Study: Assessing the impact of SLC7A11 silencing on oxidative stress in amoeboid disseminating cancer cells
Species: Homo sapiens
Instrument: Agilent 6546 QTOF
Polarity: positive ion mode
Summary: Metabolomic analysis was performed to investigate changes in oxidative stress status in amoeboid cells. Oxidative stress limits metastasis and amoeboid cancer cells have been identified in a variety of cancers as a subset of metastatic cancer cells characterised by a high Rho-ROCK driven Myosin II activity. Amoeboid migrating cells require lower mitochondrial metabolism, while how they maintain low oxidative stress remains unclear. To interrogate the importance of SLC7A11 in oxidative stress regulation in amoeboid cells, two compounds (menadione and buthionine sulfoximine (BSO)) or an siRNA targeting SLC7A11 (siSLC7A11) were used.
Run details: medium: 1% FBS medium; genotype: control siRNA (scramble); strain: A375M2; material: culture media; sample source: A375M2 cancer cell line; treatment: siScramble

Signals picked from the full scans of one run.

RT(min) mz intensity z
11.27 172.040 6.6e3 -
11.27 966.198 6.2e3 -
11.27 903.183 6.2e3 -
11.27 969.279 6.1e3 -
11.27 904.588 5.9e3 -
11.29 264.121 3.7e4 -
11.29 128.058 3.3e4 -
11.29 309.104 1.4e4 -
11.29 265.114 1.3e4 -
11.29 176.067 1.2e4 -
11.29 977.991 9.7e3 -
11.29 276.139 9.6e3 -
11.29 239.076 9.5e3 -
11.29 349.076 8.4e3 -
11.29 157.095 8.2e3 -
11.29 113.106 7.1e3 -
11.29 914.323 7.1e3 -
11.29 1140.732 6.7e3 -
11.29 158.056 6.2e3 -
11.29 912.716 6.2e3 -
11.29 914.255 6.0e3 -
11.29 115.020 5.9e3 -
11.29 975.066 5.6e3 -
11.29 1140.819 5.5e3 -
11.29 191.092 5.5e3 -
11.31 116.069 3.4e4 -
11.31 102.036 1.5e4 -
11.31 103.053 1.4e4 -
11.31 139.084 1.1e4 -
11.31 1140.905 1.1e4 -
11.31 137.077 1.1e4 -
11.31 213.097 7.8e3 -
11.31 912.727 7.0e3 3
11.31 100.045 7.0e3 -
11.31 619.238 6.9e3 -
11.31 289.097 5.9e3 -
11.31 981.056 5.8e3 -
11.31 1142.486 5.6e3 -
11.32 1053.293 9.7e3 -
11.32 912.926 9.6e3 -
